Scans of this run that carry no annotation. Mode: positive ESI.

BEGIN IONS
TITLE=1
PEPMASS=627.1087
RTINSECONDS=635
625.0411 117
624.0374 999
623.0374 98
621.4215 60
563.3835 47
542.0136 85
505.3340 63
496.3331 30
467.3065 47
447.2907 38
438.2986 30
409.2698 35
400.2686 34
389.2509 49
313.1985 43
232.1149 51
174.0723 70
155.0802 49
117.0918 34
END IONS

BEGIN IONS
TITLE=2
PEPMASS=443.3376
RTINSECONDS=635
443.3371 999
441.3269 60
399.2401 51
133.9778 60
END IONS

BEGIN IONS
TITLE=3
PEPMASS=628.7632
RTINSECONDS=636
628.7625 999
622.4248 11
621.4215 18
563.3823 16
505.3354 18
467.8104 10
467.3129 17
447.2966 27
438.7879 10
438.2911 10
409.2719 18
389.2542 20
380.2477 10
331.2131 15
313.1969 9
232.1140 19
203.0944 18
175.1354 10
175.0721 17
174.0743 9
155.0804 17
117.0912 15
END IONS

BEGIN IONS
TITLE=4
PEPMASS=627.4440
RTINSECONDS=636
625.0487 176
624.0377 999
621.4216 147
563.3765 111
525.3547 111
505.3386 164
467.8134 104
467.3119 136
447.2929 185
438.7954 99
438.2881 92
409.2703 121
389.2542 172
380.2444 84
313.2038 81
233.1114 81
232.1153 138
203.0952 206
175.1333 91
174.0729 125
155.0803 91
117.0924 144
END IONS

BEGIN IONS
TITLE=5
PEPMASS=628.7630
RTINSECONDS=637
628.7626 999
622.4225 10
621.4200 23
563.3757 18
505.3391 20
496.3295 10
467.3128 13
447.2934 22
438.7928 9
438.2895 16
409.2684 11
389.2550 21
380.2502 16
307.1070 8
261.1339 9
249.0644 12
232.1139 14
203.0916 17
175.1331 10
174.0742 23
155.0796 10
117.0898 11
END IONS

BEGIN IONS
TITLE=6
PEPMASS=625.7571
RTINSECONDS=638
624.0360 163
623.0350 999
622.0320 975
558.0195 48
541.0129 86
540.0095 159
478.9913 30
477.9915 63
475.9962 46
455.9872 36
447.2956 35
413.9786 36
393.9747 48
END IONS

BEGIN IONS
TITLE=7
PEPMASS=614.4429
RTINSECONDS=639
563.3814 345
506.3390 173
505.3406 592
487.3281 154
448.2997 140
447.2968 714
429.2906 133
389.2555 533
331.2098 162
291.2199 125
233.1767 337
195.1516 133
186.1267 179
175.1342 563
166.1286 435
157.1235 598
137.1077 452
117.0921 953
115.0755 479
108.0865 999
99.0809 491
87.0446 490
END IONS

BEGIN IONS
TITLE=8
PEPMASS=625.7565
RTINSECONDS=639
624.0380 172
623.0356 999
622.0333 967
559.0218 31
558.0198 53
541.0141 83
540.0109 133
477.9915 58
475.9966 42
455.9921 30
447.2948 34
413.9803 33
393.9733 40
END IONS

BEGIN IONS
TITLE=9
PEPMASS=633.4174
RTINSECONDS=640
630.7710 54
630.4368 318
630.0992 862
629.7675 999
629.4319 201
629.0944 69
622.4294 62
621.4246 125
563.3821 94
505.3360 94
423.1920 48
389.2532 48
307.1068 67
288.8778 61
286.8835 51
249.0642 112
247.0466 65
233.1790 47
232.1129 57
203.0905 48
174.0721 70
117.0930 55
END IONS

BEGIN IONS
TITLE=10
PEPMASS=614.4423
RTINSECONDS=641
564.3837 136
563.3784 362
506.3422 145
505.3369 410
448.2999 161
447.2949 682
429.2856 136
389.2535 468
331.2124 222
313.2009 125
233.1771 299
195.1511 140
186.1248 118
175.1344 587
166.1286 289
157.1237 425
137.1068 373
117.0911 689
115.0750 359
108.0862 999
99.0808 240
87.0445 316
END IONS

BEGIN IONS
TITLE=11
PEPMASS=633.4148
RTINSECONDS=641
633.4154 108
630.7673 77
630.4332 325
630.1005 879
629.7645 999
629.4317 179
622.4277 87
621.4150 107
563.3828 109
505.3425 110
447.2957 141
389.2514 72
307.1041 65
288.8844 85
286.8860 68
268.8724 76
250.8648 64
249.0636 105
232.1167 79
203.0960 129
174.0741 122
87.0452 70
END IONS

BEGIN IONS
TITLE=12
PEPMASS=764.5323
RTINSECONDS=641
764.5290 999
737.5099 76
679.4667 42
554.3724 39
496.3308 40
447.2900 41
438.7934 49
232.1204 46
157.1273 46
155.0825 71
117.0922 53
115.0791 42
END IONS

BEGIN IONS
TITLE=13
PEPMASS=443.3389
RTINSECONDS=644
443.3373 999
441.3212 118
133.9772 49
END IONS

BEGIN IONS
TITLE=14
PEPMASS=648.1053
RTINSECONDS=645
648.1115 999
621.4182 38
467.8132 57
447.2967 46
389.2565 44
338.1094 83
337.1070 671
290.1615 40
232.1155 41
203.0938 51
175.0733 34
117.0910 39
END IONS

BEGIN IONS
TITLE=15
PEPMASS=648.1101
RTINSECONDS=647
648.1103 999
621.4274 27
505.3337 22
503.3263 13
467.3187 20
447.2901 34
437.2807 15
389.2553 18
380.2427 23
350.2191 13
338.1135 32
337.1079 304
331.2101 20
313.1991 20
249.0583 14
233.1733 14
203.0952 27
175.1336 15
174.0698 28
157.1225 13
117.0927 20
115.0766 19
END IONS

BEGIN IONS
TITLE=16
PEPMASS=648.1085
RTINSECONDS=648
648.1085 999
621.4204 24
563.3836 25
525.3479 14
505.3386 22
467.8046 12
467.3100 13
447.2985 21
438.7930 12
438.2940 19
409.2699 17
389.2517 14
387.2444 13
338.1087 20
337.1084 146
233.1799 14
232.1113 11
203.0971 12
175.1343 15
174.0759 19
155.0784 10
115.0748 19
END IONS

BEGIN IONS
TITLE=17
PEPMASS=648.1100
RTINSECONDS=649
648.1093 999
622.4191 10
621.4178 13
563.3845 18
505.3452 18
467.3102 18
448.3085 10
447.2924 34
438.2896 33
389.2494 18
380.2474 17
351.2242 11
338.1129 14
337.1062 124
313.2031 11
233.1136 11
232.1178 12
204.0929 10
203.0970 13
157.1235 11
155.0772 12
117.0914 13
END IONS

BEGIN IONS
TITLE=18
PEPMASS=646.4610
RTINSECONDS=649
621.4220 609
563.3752 576
525.3542 249
505.3406 566
496.3323 481
467.8104 322
467.3104 459
447.2954 999
438.7923 305
438.2892 505
409.7715 398
409.2666 402
380.2501 574
371.2424 248
337.1075 799
261.1352 259
233.1772 263
232.1189 611
175.1372 305
174.0719 442
155.0806 335
117.0912 362
END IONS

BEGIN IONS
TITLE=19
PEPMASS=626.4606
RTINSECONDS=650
624.0379 266
623.3786 33
623.0349 999
622.0341 37
559.0222 30
541.0098 88
117.0911 41
END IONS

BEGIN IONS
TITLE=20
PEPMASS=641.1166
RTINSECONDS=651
638.0948 421
621.4217 394
563.3819 317
525.3538 515
505.3356 614
496.8352 368
496.3300 635
467.8130 354
467.3119 827
447.2951 925
438.7916 481
438.2891 937
409.7708 308
409.2693 999
389.2533 823
380.7494 314
380.2487 747
371.2425 473
351.2266 392
186.1256 331
175.1330 360
117.0913 437
END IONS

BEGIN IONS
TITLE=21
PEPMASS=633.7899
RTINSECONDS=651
621.4194 339
563.3783 317
505.3390 619
447.2970 546
445.2765 136
389.2521 409
371.2417 147
331.2111 181
255.1575 141
233.1764 289
215.1484 125
195.1494 174
186.1258 222
175.1338 584
166.1285 456
157.1228 301
137.1073 484
117.0927 907
115.0755 402
108.0858 999
99.0812 202
87.0443 353
END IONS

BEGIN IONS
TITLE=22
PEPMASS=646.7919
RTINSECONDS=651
621.4249 465
563.3776 774
525.3546 461
505.3382 906
496.3318 588
467.8121 314
467.3122 543
447.2982 919
438.7941 542
438.2892 850
429.2827 348
409.2683 543
389.2509 654
380.2466 650
371.2417 426
337.1096 999
313.1987 319
232.1162 648
203.0951 478
174.0737 522
117.0918 377
115.0764 334
END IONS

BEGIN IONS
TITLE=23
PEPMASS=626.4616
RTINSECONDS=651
624.0386 262
623.0351 999
622.0281 36
559.0255 34
541.0114 77
175.1331 34
117.0916 58
END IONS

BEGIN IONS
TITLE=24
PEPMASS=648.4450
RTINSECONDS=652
648.4444 999
622.4257 11
621.4216 32
563.3798 26
525.3549 11
505.3374 26
496.3331 9
467.8158 11
467.3122 15
448.2951 10
447.2936 30
438.2902 26
429.2832 9
409.7716 11
409.2693 21
389.2530 26
380.2494 15
351.2318 10
337.1068 53
232.1151 9
175.1338 10
99.0807 10
END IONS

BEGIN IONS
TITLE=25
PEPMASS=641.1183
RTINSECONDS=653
621.4232 380
563.3819 406
554.3745 293
525.3535 350
505.3367 553
496.8344 282
496.3318 696
467.8134 465
467.3112 793
447.2946 964
438.7918 394
438.2896 999
409.7693 315
409.2697 932
389.2531 663
380.7520 287
380.2484 708
351.2272 504
331.2122 299
313.2007 293
175.1343 318
117.0917 445
END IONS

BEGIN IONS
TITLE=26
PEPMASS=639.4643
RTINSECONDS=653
621.4208 379
563.3763 273
525.3533 369
505.3384 573
496.8351 268
496.3315 684
467.8126 399
467.3113 890
447.2957 971
438.7922 498
438.2895 999
409.7720 430
409.2686 932
389.2531 659
380.2485 631
371.2439 285
351.2285 401
331.2109 276
313.2000 315
186.1256 276
175.1338 307
117.0914 532
END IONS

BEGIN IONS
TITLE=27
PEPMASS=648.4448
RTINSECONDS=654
648.4441 999
622.4257 9
621.4232 25
563.3801 23
525.3533 10
505.3382 21
496.3315 17
467.8136 9
467.3126 15
447.2961 31
438.7912 13
438.2894 20
409.7741 10
409.2692 21
389.2541 21
380.2477 19
351.2263 11
337.1078 42
313.2002 11
174.0739 9
157.1031 10
117.0928 15
END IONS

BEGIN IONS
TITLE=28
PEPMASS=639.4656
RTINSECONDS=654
621.4218 308
563.3788 299
525.3548 478
505.3387 532
496.8336 281
496.3314 572
467.8123 378
467.3101 765
447.2941 810
438.7917 508
438.2906 728
409.7690 376
409.2682 999
389.2531 560
380.7499 251
380.2473 606
351.2251 369
331.2112 277
313.1988 343
186.1247 243
175.1338 288
117.0919 413
END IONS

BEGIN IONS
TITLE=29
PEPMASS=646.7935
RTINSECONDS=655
621.4206 953
563.3786 844
505.3371 938
496.3323 548
467.8149 430
467.3098 727
447.2951 999
438.7913 402
438.2904 797
409.7687 415
409.2685 750
389.2547 858
380.2468 623
371.2420 341
351.2264 339
337.1067 635
313.1986 439
261.1363 323
232.1154 490
203.0952 393
174.0745 541
117.0912 368
END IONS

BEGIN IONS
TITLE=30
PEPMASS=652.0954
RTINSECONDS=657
649.7809 63
649.4492 235
649.1127 618
648.7788 999
648.4448 864
648.1119 73
337.1071 104
END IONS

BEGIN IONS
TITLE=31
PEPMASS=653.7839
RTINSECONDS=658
650.4554 51
621.4205 122
597.3151 50
563.3762 124
505.3386 63
481.2342 60
447.3007 103
389.2519 62
365.1492 52
338.1103 250
337.1063 999
307.1054 88
305.0932 64
261.1369 51
249.0639 92
247.0490 71
232.1144 63
209.0359 57
203.0950 62
174.0715 113
117.0899 73
108.0857 59
END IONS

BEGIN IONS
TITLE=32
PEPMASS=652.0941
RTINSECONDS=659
649.7797 63
649.4476 221
649.1130 587
648.7784 999
648.4434 798
648.1088 92
338.1097 39
337.1068 152
END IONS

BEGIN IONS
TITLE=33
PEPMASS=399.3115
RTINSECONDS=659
399.3102 999
397.3003 53
163.0755 66
149.9877 88
116.9707 52
115.9623 113
END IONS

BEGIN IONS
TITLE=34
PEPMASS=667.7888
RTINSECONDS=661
667.7916 999
621.4199 28
558.0243 18
505.3369 53
503.3205 18
496.3415 22
467.8082 30
448.2949 24
447.2940 42
445.2777 18
438.2918 30
409.2710 26
389.2586 26
380.2500 27
365.1444 19
290.1566 24
262.1389 21
261.1391 29
186.1271 17
117.0938 18
END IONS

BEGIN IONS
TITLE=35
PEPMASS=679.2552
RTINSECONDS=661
677.4123 69
367.1488 32
366.1439 205
365.1388 999
338.1119 104
337.1068 508
290.8767 34
288.8782 47
END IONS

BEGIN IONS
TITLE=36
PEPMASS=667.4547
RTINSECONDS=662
667.4555 999
621.4217 17
563.3867 25
525.3569 23
505.3403 18
503.3174 16
496.3322 32
468.3134 18
467.8207 18
467.3117 26
447.2956 38
438.2901 20
409.7785 16
409.2747 22
389.2506 28
387.2390 16
380.2474 21
371.2468 22
365.1463 17
232.1149 26
175.1340 19
174.0723 20
END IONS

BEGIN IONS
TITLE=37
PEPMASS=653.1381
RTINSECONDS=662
650.1186 68
649.7784 158
649.4384 108
621.4201 105
563.3773 91
505.3348 83
503.3234 56
481.2289 57
447.2931 113
389.2585 64
339.1117 57
338.1144 259
337.1082 999
233.1764 82
175.1315 107
175.0717 68
157.1192 87
137.1055 80
117.0884 58
108.0865 187
99.0818 76
87.0438 98
END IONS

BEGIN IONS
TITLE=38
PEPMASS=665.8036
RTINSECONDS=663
663.4676 955
621.4222 936
563.3757 999
561.3643 542
525.3577 513
505.3337 869
467.8174 746
467.3107 817
447.2910 661
438.2865 576
409.7724 679
409.2695 869
389.2579 858
387.2414 605
380.2482 732
249.0619 639
186.1258 958
175.1342 687
174.0733 631
157.1215 498
155.0783 661
117.0942 617
END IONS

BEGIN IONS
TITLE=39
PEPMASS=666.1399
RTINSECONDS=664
661.4484 314
621.4232 607
563.3821 566
525.3481 308
505.3357 500
496.3307 753
467.8135 640
467.3078 773
447.2937 790
438.7932 642
438.2900 775
409.7727 427
409.2655 999
389.2517 613
380.2519 537
331.2136 334
232.1133 433
203.0945 332
175.1339 380
174.0740 585
155.0816 496
117.0914 667
END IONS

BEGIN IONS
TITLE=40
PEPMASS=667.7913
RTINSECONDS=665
667.7911 999
622.4249 15
621.4196 28
564.3812 12
563.3762 23
525.3528 15
505.3374 29
496.8351 13
496.3281 23
467.8152 12
467.3082 20
447.2982 37
438.7961 14
438.2896 35
409.2703 22
389.2522 27
380.2482 29
371.2430 16
342.2215 14
313.2063 13
175.1347 14
117.0916 23
END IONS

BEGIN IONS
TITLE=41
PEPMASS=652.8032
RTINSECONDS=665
649.7810 66
649.4473 136
649.1107 119
621.4186 130
563.3812 118
505.3360 216
447.2936 122
389.2523 125
338.1103 208
337.1062 999
233.1788 114
195.1489 134
186.1218 67
175.1345 257
166.1292 176
157.1223 204
137.1063 186
117.0916 244
115.0770 126
108.0857 263
99.0808 97
87.0439 71
END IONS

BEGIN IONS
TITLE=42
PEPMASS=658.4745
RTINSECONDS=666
621.4221 355
563.3813 217
554.3784 290
525.8523 222
525.3499 469
505.3358 496
496.3345 474
467.8125 368
467.3101 748
447.2953 733
438.7922 405
438.2899 829
409.7729 282
409.2682 999
389.2548 661
380.2495 450
371.2417 286
351.2267 499
342.2250 244
331.2097 269
313.2002 276
117.0895 420
END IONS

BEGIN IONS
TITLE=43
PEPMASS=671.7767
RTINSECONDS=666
669.4525 31
669.1254 77
668.7967 367
668.4619 797
668.1256 999
667.7933 176
621.4258 33
174.0752 33
END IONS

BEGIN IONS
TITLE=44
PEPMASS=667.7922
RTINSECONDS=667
667.7914 999
622.4222 9
621.4211 26
564.3830 10
563.3810 27
525.3522 18
505.3375 29
496.3329 19
467.8127 10
467.3130 21
447.2965 37
438.7912 14
438.2898 25
409.7690 9
409.2707 28
389.2540 27
380.2467 25
313.2006 11
232.1156 10
186.1254 13
175.1348 10
117.0930 16
END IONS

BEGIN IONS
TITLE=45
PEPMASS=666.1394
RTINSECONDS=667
622.4235 319
621.4170 621
563.3809 712
554.3740 321
525.3467 414
505.3397 661
496.8330 352
496.3326 572
467.3123 743
447.2946 971
438.7921 601
438.2912 758
409.7711 445
409.2700 999
389.2542 586
380.2461 726
371.2428 319
351.2282 409
232.1134 344
203.0937 308
186.1281 366
117.0909 364
END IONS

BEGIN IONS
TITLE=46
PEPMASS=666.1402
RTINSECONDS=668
622.4273 299
621.4222 773
563.3792 628
554.3722 319
525.3535 320
505.3369 696
496.3305 604
467.3118 730
447.2967 999
438.7963 337
438.2892 841
409.7682 436
409.2701 648
389.2527 717
380.2480 519
371.2423 302
351.2257 322
313.2025 417
232.1144 308
175.1342 396
174.0734 309
117.0901 400
END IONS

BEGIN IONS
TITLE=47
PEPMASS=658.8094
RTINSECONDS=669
563.3792 397
554.3739 322
525.3550 535
505.3359 538
496.8326 336
496.3314 579
467.8133 437
467.3109 999
447.2961 877
438.7931 435
438.2885 872
409.7708 379
409.2699 946
389.2540 726
380.7473 345
380.2469 701
351.2273 484
331.2112 321
313.2008 413
186.1267 326
175.1338 330
117.0924 417
END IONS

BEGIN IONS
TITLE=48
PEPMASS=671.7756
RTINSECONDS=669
669.4689 48
669.1295 117
668.7946 356
668.4594 671
668.1260 999
667.7916 172
621.4200 33
END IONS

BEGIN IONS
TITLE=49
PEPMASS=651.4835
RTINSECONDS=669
649.1126 211
648.7795 211
648.4421 512
648.1112 299
621.4202 207
563.3799 180
505.3382 238
447.2982 301
389.2525 231
338.1111 201
337.1064 999
233.1777 155
186.1259 129
175.1342 296
166.1288 183
157.1228 227
137.1075 386
117.0908 265
115.0763 240
108.0863 519
99.0802 235
87.0425 121
END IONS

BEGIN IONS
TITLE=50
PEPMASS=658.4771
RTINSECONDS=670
621.4225 263
563.3806 369
525.8576 310
525.3533 390
505.3397 435
496.8336 336
496.3315 673
467.8138 335
467.3114 724
447.2942 803
438.7906 438
438.2900 999
409.7729 390
409.2690 979
389.2537 740
380.7508 296
380.2474 716
371.2426 314
351.2279 343
186.1252 417
175.1351 258
117.0915 359
END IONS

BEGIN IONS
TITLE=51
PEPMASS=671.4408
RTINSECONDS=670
669.1265 78
668.7942 237
668.4595 615
668.1259 999
667.7913 925
667.4543 67
END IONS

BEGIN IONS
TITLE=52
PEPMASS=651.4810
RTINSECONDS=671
648.7751 198
648.4431 368
648.1116 201
621.4207 262
563.3801 305
505.3375 468
447.2922 312
389.2543 222
338.1094 249
337.1074 999
291.2197 156
233.1758 206
195.1472 163
175.1335 501
166.1288 250
157.1217 225
137.1078 308
117.0913 514
115.0757 285
108.0869 619
99.0809 230
87.0443 198
END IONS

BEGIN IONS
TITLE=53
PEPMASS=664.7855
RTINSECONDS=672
621.4209 844
563.3795 617
525.8582 260
525.3530 442
505.3351 901
496.8334 372
496.3326 589
467.8145 483
467.3111 669
448.2976 252
447.2938 770
438.7916 398
438.2897 854
410.2749 266
409.7699 396
409.2691 999
389.2530 503
380.2477 707
351.2300 298
313.2041 254
175.1344 262
117.0909 439
END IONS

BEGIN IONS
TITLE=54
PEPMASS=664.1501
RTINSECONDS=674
621.4199 535
563.3774 413
554.3748 311
525.3524 502
505.3368 765
496.8332 461
496.3310 642
467.8121 501
467.3120 939
448.2976 339
447.2937 896
438.7925 590
438.2899 999
409.7732 436
409.2687 845
389.2546 671
380.2476 714
351.2247 264
313.2008 358
186.1254 290
175.1338 304
117.0912 369
END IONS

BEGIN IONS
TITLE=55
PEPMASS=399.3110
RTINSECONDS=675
399.3122 999
397.2879 53
353.6740 55
352.6825 108
133.9725 71
116.9713 83
115.9623 97
END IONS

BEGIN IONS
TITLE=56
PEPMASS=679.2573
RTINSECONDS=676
677.4554 165
677.1199 309
676.7877 321
661.4457 48
621.4264 65
563.3734 57
525.3574 51
505.3396 60
503.3172 50
496.3286 65
447.2968 87
438.2905 111
437.2899 49
409.2697 66
387.2427 67
380.2439 66
366.1420 204
365.1386 999
351.2241 54
338.1127 78
337.1075 420
175.1372 53
END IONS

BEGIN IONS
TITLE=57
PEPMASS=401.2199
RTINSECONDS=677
399.3103 999
353.6864 60
353.1808 94
352.6822 192
264.1020 55
248.0723 81
133.9735 77
117.9602 66
116.9731 89
115.9654 118
92.9473 46
END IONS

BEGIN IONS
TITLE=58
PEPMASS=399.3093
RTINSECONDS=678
399.3106 999
397.2913 43
353.6876 52
352.6804 105
115.9655 43
END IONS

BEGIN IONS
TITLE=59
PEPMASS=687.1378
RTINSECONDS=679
687.1381 999
679.4617 48
622.4285 19
621.4177 30
563.3748 27
525.8523 23
525.3522 37
505.3364 28
496.8410 28
496.3278 38
467.3103 29
466.3075 18
447.2978 38
438.7967 21
438.2869 42
409.2661 23
389.2535 35
380.7509 36
380.2510 20
371.2395 18
337.1052 25
273.1922 17
END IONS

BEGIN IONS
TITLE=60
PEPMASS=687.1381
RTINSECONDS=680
687.1386 999
680.4631 14
679.4631 33
621.4141 33
583.3964 18
563.3768 25
525.3578 15
505.3366 27
496.3332 40
467.8101 18
467.3109 25
448.3008 17
447.2930 32
438.7933 17
438.2894 50
409.7638 16
409.2669 41
389.2581 27
380.2460 26
342.2201 14
233.1753 19
117.0907 20
END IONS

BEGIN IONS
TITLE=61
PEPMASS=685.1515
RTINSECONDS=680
679.4711 702
621.4222 625
583.8950 350
525.3517 442
506.3417 424
505.3358 523
496.8352 535
496.3335 754
467.8132 436
467.3055 883
448.2952 356
447.2950 539
438.7913 589
438.2877 975
409.7708 310
409.2695 999
408.2602 408
389.2473 569
380.2458 953
331.2124 360
313.2056 491
117.0900 422
END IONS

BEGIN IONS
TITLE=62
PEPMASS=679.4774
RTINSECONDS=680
677.7948 84
677.4579 161
677.1245 383
676.7914 316
621.4229 101
563.3791 94
525.3530 148
505.3365 101
496.3332 169
467.8115 98
467.3124 133
447.2927 168
438.2871 152
409.7722 91
409.2671 111
389.2520 117
380.2453 152
366.1408 242
365.1375 999
337.1070 423
175.1344 89
117.0897 113
END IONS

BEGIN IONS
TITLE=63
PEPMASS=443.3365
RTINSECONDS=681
443.3376 999
441.3283 55
399.2385 43
389.1699 73
354.1830 87
353.6791 123
353.1844 120
352.6823 146
315.0994 39
264.1078 51
259.0377 82
END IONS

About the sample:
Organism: Homo sapiens
MS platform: maXis
Preparation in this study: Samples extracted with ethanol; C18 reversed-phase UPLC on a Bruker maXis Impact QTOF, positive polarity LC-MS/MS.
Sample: method: C18 RP-UPLC maXis Impact positive mode; clinical group: healthy late preterm infant; material: skin swab
Keywords: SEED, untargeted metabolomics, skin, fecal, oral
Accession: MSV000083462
